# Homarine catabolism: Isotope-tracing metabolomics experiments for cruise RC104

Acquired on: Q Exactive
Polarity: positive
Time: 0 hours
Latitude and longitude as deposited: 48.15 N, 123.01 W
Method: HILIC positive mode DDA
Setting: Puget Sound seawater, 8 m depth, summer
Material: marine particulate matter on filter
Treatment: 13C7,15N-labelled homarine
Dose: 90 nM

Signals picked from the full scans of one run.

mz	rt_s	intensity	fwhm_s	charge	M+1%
207.059	452	2.3e4	84	-	-
157.028	452	1.2e4	19	-	-
122.970	452	1.2e4	37	-	-
216.096	452	1.2e4	84	-	-
116.002	452	1.0e4	37	-	-
190.050	452	9.1e3	49	-	-
220.990	452	8.6e3	11	-	-
146.081	452	7.6e3	8	-	-
240.170	452	7.1e3	7	-	-
239.142	452	7.1e3	17	-	-
274.057	454	2.3e4	85	-	-
236.124	454	1.2e4	31	-	-
276.101	454	1.1e4	26	-	-
168.069	454	8.3e3	11	-	-
227.018	454	8.2e3	16	-	-
140.004	455	1.1e4	20	-	-
244.111	455	1.0e4	25	-	-
188.941	455	8.8e3	20	-	-
131.162	455	7.3e3	8	-	-
83.066	456	1.1e4	62	-	-
235.090	456	9.3e3	12	-	-
133.098	456	8.7e3	10	-	-
112.062	456	8.0e3	97	-	-
340.028	456	7.9e3	50	-	-
330.263	456	7.0e3	23	-	-
151.011	458	1.1e4	16	-	-
195.088	459	2.0e4	139	-	-
226.103	459	1.4e4	27	-	-
118.018	459	1.1e4	8	-	-
130.050	460	1.3e4	12	-	-
147.984	460	1.3e4	58	-	-
96.045	460	8.8e3	18	-	-
141.113	462	1.9e4	9	-	-
60.058	462	1.6e4	19	-	-
236.953	462	8.8e3	24	-	-
187.126	462	8.3e3	8	-	-
189.123	463	4.7e4	18	-	-
163.033	463	4.1e4	97	-	-
115.060	463	2.1e4	12	-	-
115.557	463	2.0e4	33	-	-
240.022	463	1.2e4	29	-	-
170.129	463	1.1e4	7	-	-
271.008	463	9.6e3	18	-	-
259.008	463	7.1e3	19	-	-
137.980	465	1.5e4	41	-	-
103.051	465	1.2e4	34	-	-
270.148	465	1.1e4	24	-	-
71.069	465	7.1e3	10	-	-
245.968	466	1.2e4	19	-	-
223.021	466	1.1e4	12	-	-
289.958	466	1.1e4	5	-	-
359.138	466	8.8e3	32	-	-
115.059	467	1.8e4	9	-	-
233.915	467	1.2e4	77	-	-
177.143	468	4.6e4	14	-	-
168.025	468	4.3e4	5	-	-
256.165	468	2.7e4	9	-	-
158.986	468	2.4e4	29	-	-
95.049	468	2.0e4	41	-	-
118.051	468	1.4e4	8	-	-
244.118	468	1.2e4	13	-	-
215.089	468	1.2e4	15	-	-
183.160	468	1.0e4	23	-	-
275.091	471	4.2e4	106	-	-
118.206	471	3.5e4	13	-	-
118.019	471	3.4e4	10	-	-
118.162	471	1.9e4	9	-	-
162.076	471	1.7e4	28	-	-
118.180	471	1.7e4	14	-	-
282.119	471	1.6e4	12	-	-
165.064	472	3.8e4	15	-	-
215.089	472	2.3e4	14	-	-
102.055	472	2.1e4	21	-	-
125.020	472	1.5e4	20	-	-
216.094	472	1.4e4	28	-	-
235.165	474	4.1e4	9	-	-
105.043	474	4.0e4	32	-	-
88.096	474	3.9e4	65	-	-
124.004	474	3.3e4	76	-	-
84.058	474	3.0e4	28	-	-
149.013	474	2.6e4	90	-	-
199.093	474	2.6e4	8	-	-
267.976	474	2.4e4	67	-	-
208.093	474	1.6e4	14	-	-
82.053	474	1.3e4	18	-	-
102.128	475	2.7e4	30	-	-
137.984	475	2.2e4	67	-	-
183.076	476	4.7e4	16	-	-
219.989	476	2.9e4	92	-	-
185.077	476	2.2e4	127	-	-
257.149	476	1.9e4	21	-	-
155.054	478	3.2e4	14	-	-
123.007	478	3.0e4	40	-	-
118.029	478	1.9e4	25	-	-
118.113	478	1.8e4	6	-	-
94.053	478	1.2e4	33	-	-
95.050	479	2.4e4	6	-	-
213.094	479	2.2e4	18	-	-
268.104	479	1.6e4	13	-	-
153.050	479	1.2e4	12	-	-
355.368	479	1.2e4	45	-	-
73.532	480	3.5e4	39	-	-
152.057	480	3.4e4	21	-	-
84.058	480	2.7e4	21	-	-
221.092	480	1.7e4	21	-	-
436.342	480	1.5e4	31	-	-
182.084	480	1.2e4	12	-	-
151.131	481	2.1e4	36	-	-
118.025	481	1.8e4	14	-	-
198.128	481	1.8e4	14	-	-
96.045	481	1.6e4	36	-	-
245.968	481	1.6e4	18	-	-
392.287	481	1.2e4	46	-	-
182.154	483	2.1e4	20	-	-
216.095	483	1.5e4	73	-	-
133.105	483	1.2e4	11	-	-
166.107	484	3.3e4	17	-	-
118.177	484	1.4e4	10	-	-
492.323	484	1.3e4	73	-	-
418.952	484	8.9e3	11	-	-
256.129	485	2.3e4	12	-	-
231.134	487	2.6e4	28	-	-
186.185	487	1.4e4	9	-	-
215.087	487	1.4e4	45	-	-
144.927	487	1.2e4	10	-	-
109.102	487	9.6e3	8	-	-
420.331	487	9.4e3	11	-	-
182.081	488	2.2e4	22	-	-
195.974	488	1.6e4	98	-	-
93.022	488	1.5e4	7	-	-
196.080	488	1.4e4	24	-	-
99.056	488	1.3e4	126	-	-
138.026	488	1.3e4	32	-	-
98.985	488	1.2e4	28	-	-
536.165	488	1.1e4	16	-	-
233.038	488	1.0e4	17	-	-
236.074	488	9.8e3	35	-	-
212.074	488	9.2e3	7	-	-
128.019	488	7.4e3	9	-	-
167.013	489	2.8e4	41	-	-
208.169	489	1.4e4	83	-	-
150.058	489	1.3e4	16	-	-
234.072	489	1.2e4	11	-	-
222.952	489	1.2e4	42	-	-
117.066	489	1.0e4	22	-	-
197.128	489	8.3e3	13	-	-
96.958	489	7.9e3	15	-	-
165.064	491	3.0e4	5	-	-
314.146	491	1.8e4	21	-	-
194.059	492	9.9e3	33	-	-
142.123	492	9.0e3	26	-	-
118.123	492	8.3e3	13	-	-
164.057	493	2.9e4	20	-	-
258.145	493	1.4e4	28	-	-
213.093	493	1.2e4	22	-	-
193.063	493	1.0e4	38	-	-
313.143	493	7.7e3	13	-	-
231.028	494	4.0e4	24	-	-
269.088	494	3.1e4	22	-	-
211.108	494	2.0e4	71	-	-
398.967	494	7.9e3	19	-	-
74.531	496	1.1e4	7	-	-
240.998	496	8.1e3	12	-	-
168.050	496	8.0e3	14	-	-
708.511	496	7.6e3	27	-	-
218.139	497	3.5e4	21	-	-
165.064	497	2.7e4	7	-	-
229.994	497	1.6e4	24	-	-
148.039	497	1.4e4	49	-	-
138.026	497	1.1e4	18	-	-
253.965	497	8.5e3	10	-	-
109.076	497	7.9e3	14	-	-
224.164	498	1.1e4	49	-	-
147.984	498	1.0e4	54	-	-
239.964	498	7.9e3	15	-	-
112.100	498	7.9e3	16	-	-
271.008	500	1.7e4	57	-	-
190.163	501	1.1e4	17	-	-
127.087	501	1.1e4	21	-	-
183.033	501	1.0e4	16	-	-
185.026	501	1.0e4	39	-	-
276.155	503	2.2e4	19	-	-
84.058	503	2.1e4	11	-	-
144.138	503	1.2e4	27	-	-
525.893	503	1.0e4	20	-	-
319.114	503	9.7e3	26	-	-
229.199	503	9.3e3	18	-	-
201.025	503	8.8e3	17	-	-
352.259	503	8.7e3	22	-	-
87.056	503	8.3e3	9	-	-
145.097	504	1.6e4	42	-	-
196.108	504	1.4e4	17	-	-
112.087	504	1.4e4	44	-	-
165.147	504	1.4e4	51	-	-
182.034	504	1.3e4	31	-	-
135.102	504	1.1e4	52	-	-
159.092	504	1.0e4	19	-	-
150.001	504	9.4e3	27	-	-
333.081	504	8.6e3	7	-	-
288.289	504	7.8e3	17	-	-
160.108	505	2.0e4	27	-	-
95.049	505	1.7e4	24	-	-
205.097	505	1.6e4	23	-	-
133.076	505	1.3e4	15	-	-
169.046	505	1.2e4	11	-	-
162.984	505	1.2e4	100	-	-
93.058	505	1.1e4	20	-	-
523.895	505	1.1e4	52	-	-
396.394	505	1.0e4	63	-	-
217.107	505	1.0e4	24	-	-
110.060	505	1.0e4	31	-	-
261.143	505	8.8e3	15	-	-
141.005	505	7.9e3	12	-	-
138.475	507	1.9e4	11	-	-
137.636	507	1.9e4	11	-	-
289.958	507	1.2e4	23	-	-
157.170	507	9.9e3	35	-	-
359.138	507	8.7e3	28	-	-
284.988	507	8.6e3	12	-	-
253.965	507	8.6e3	20	-	-
130.966	507	7.6e3	26	-	-
199.106	507	7.5e3	15	-	-
122.688	507	7.1e3	8	-	-
131.082	508	9.9e3	45	-	-
265.049	508	9.3e3	19	-	-
226.021	509	1.9e4	41	-	-
303.959	509	1.4e4	81	-	-
307.956	509	1.1e4	51	-	-
224.037	509	8.7e3	17	-	-
176.128	511	3.1e4	14	-	-
384.402	511	1.4e4	78	-	-
223.021	511	1.2e4	53	-	-
122.970	511	1.0e4	28	-	-
181.163	511	7.3e3	19	-	-
188.092	511	7.2e3	8	-	-
155.982	512	3.2e4	69	-	-
301.139	512	2.9e4	15	-	-
239.985	512	2.5e4	67	-	-
317.134	512	2.0e4	17	-	-
215.089	512	1.7e4	50	-	-
188.070	512	1.5e4	18	-	-
226.107	512	8.5e3	5	-	-
154.134	512	7.3e3	22	-	-
77.039	514	7.9e3	12	-	-
95.049	515	1.9e4	8	-	-
143.113	515	1.4e4	15	-	-
236.953	515	1.4e4	33	-	-
208.100	515	1.1e4	23	-	-
198.009	515	1.0e4	21	-	-
156.149	515	9.6e3	10	-	-
202.918	515	7.8e3	12	-	-
221.023	516	4.1e4	87	-	-
223.986	516	2.9e4	41	-	-
242.222	516	1.4e4	31	-	-
542.940	516	1.3e4	26	-	-
226.103	516	1.3e4	51	-	-
311.966	516	1.3e4	48	-	-
384.358	516	1.2e4	98	-	-
439.994	516	1.2e4	38	-	-
180.111	516	1.1e4	15	-	-
93.034	516	1.1e4	18	-	-
186.036	516	1.0e4	41	-	-
94.053	516	1.0e4	16	-	-
247.104	516	9.0e3	16	-	-
304.248	516	9.0e3	14	-	-
88.113	516	8.6e3	31	-	-
140.016	516	7.6e3	19	-	-
185.092	518	1.8e4	18	-	-
199.006	518	1.6e4	23	-	-
143.050	518	9.7e3	13	-	-
142.641	518	8.4e3	13	-	-
84.058	519	2.9e4	20	-	-
142.639	519	2.9e4	13	-	-
115.059	519	2.7e4	9	-	-
143.525	519	2.7e4	12	-	-
227.018	519	2.4e4	38	-	-
179.997	519	2.3e4	22	-	-
213.094	519	1.4e4	26	-	-
256.165	519	1.3e4	52	-	-
240.998	519	1.2e4	20	-	-
501.913	519	1.1e4	33	-	-
374.962	519	1.1e4	28	-	-
222.097	519	9.5e3	12	-	-
184.108	519	8.1e3	11	-	-
273.126	519	8.0e3	16	-	-
182.117	519	7.0e3	17	-	-
181.121	520	4.0e4	17	-	-
168.025	520	1.6e4	63	-	-
68.050	520	1.5e4	104	-	-
222.024	520	1.3e4	48	-	-
219.047	520	9.0e3	9	-	-
88.040	520	8.4e3	14	-	-
176.105	521	2.8e4	16	-	-
260.151	521	1.9e4	95	-	-
201.134	521	1.4e4	13	-	-
206.139	521	1.4e4	19	-	-
89.071	521	1.2e4	89	-	-
161.999	521	9.3e3	12	-	-
336.165	521	7.9e3	15	-	-
106.038	521	7.3e3	26	-	-
269.010	523	4.4e4	50	-	-
180.124	523	3.1e4	19	-	-
163.098	523	2.2e4	11	-	-
184.029	523	2.1e4	35	-	-
102.055	523	1.6e4	22	-	-
256.263	523	1.4e4	45	-	-
187.108	523	1.0e4	78	-	-
313.143	523	1.0e4	27	-	-
438.997	523	1.0e4	80	-	-
266.083	523	8.8e3	21	-	-
112.062	523	8.5e3	8	-	-
139.988	523	7.8e3	31	-	-
204.087	524	1.3e4	33	-	-
243.207	524	1.2e4	36	-	-
179.104	524	1.1e4	13	-	-
133.097	524	1.1e4	30	-	-
304.993	524	7.9e3	12	-	-
359.138	524	7.6e3	14	-	-
238.988	526	2.5e4	45	-	-
396.970	526	2.4e4	38	-	-
95.049	526	2.3e4	10	-	-
177.054	526	1.4e4	47	-	-
98.072	526	1.3e4	71	-	-
159.030	526	1.1e4	35	-	-
196.080	526	9.9e3	11	-	-
95.086	526	9.5e3	93	-	-
142.002	526	9.0e3	46	-	-
236.074	526	8.7e3	18	-	-
226.107	526	7.0e3	9	-	-
165.064	527	4.0e4	34	-	-
153.041	527	2.2e4	8	-	-
201.039	527	2.1e4	32	-	-
231.983	527	1.8e4	42	-	-
170.117	527	1.4e4	19	-	-
84.081	527	1.2e4	27	-	-
83.536	527	1.1e4	20	-	-
279.001	527	1.1e4	24	-	-
224.036	527	1.0e4	8	-	-
187.126	527	7.2e3	24	-	-
256.079	528	2.9e4	14	-	-
221.084	528	2.4e4	18	-	-
112.076	528	1.3e4	56	-	-
418.951	528	1.2e4	41	-	-
144.138	528	1.2e4	60	-	-
198.112	528	1.1e4	13	-	-
284.988	528	1.1e4	14	-	-
210.110	528	1.1e4	14	-	-
224.987	528	8.9e3	24	-	-
182.078	529	2.6e4	13	-	-
172.152	529	1.3e4	61	-	-
270.148	529	1.2e4	109	-	-
126.077	529	1.2e4	67	-	-
97.040	529	1.1e4	78	-	-
536.165	529	9.7e3	8	-	-
352.980	529	8.4e3	22	-	-
296.045	529	7.8e3	10	-	-
153.041	530	3.0e4	6	-	-
110.035	530	2.5e4	13	-	-
213.127	530	2.4e4	15	-	-
95.049	530	2.0e4	6	-	-
188.128	530	2.0e4	24	-	-
279.159	530	1.4e4	82	-	-
117.066	530	1.3e4	27	-	-
112.087	530	1.0e4	13	-	-
151.096	530	1.0e4	9	-	-
397.970	530	8.5e3	44	-	-
157.170	530	8.3e3	18	-	-
439.993	530	8.3e3	9	-	-
708.511	530	7.4e3	8	-	-
194.059	530	7.2e3	12	-	-
252.144	532	1.0e4	6	-	-
179.073	532	7.6e3	13	-	-
191.111	533	1.8e4	47	-	-
164.117	533	1.6e4	19	-	-
111.056	533	1.2e4	90	-	-
103.087	533	1.2e4	81	-	-
375.879	533	1.1e4	8	-	-
94.053	533	1.0e4	12	-	-
88.113	533	1.0e4	17	-	-
186.185	533	9.5e3	60	-	-
213.094	533	8.4e3	9	-	-
183.062	534	2.0e4	17	-	-
127.087	534	1.0e4	87	-	-
89.060	534	1.0e4	31	-	-
115.964	534	8.3e3	25	-	-
275.175	534	8.2e3	16	-	-
246.992	536	1.1e4	27	-	-
107.061	536	1.1e4	50	-	-
373.881	536	8.0e3	10	-	-
192.175	536	8.0e3	10	-	-
212.074	536	7.9e3	9	-	-
355.368	536	7.9e3	18	-	-
121.007	536	6.9e3	6	-	-
84.058	537	2.5e4	12	-	-
166.073	537	1.4e4	62	-	-
82.053	537	1.2e4	59	-	-
154.086	537	7.0e3	16	-	-
122.031	538	4.4e4	17	-	-
214.074	538	2.2e4	8	-	-
167.054	538	1.6e4	13	-	-
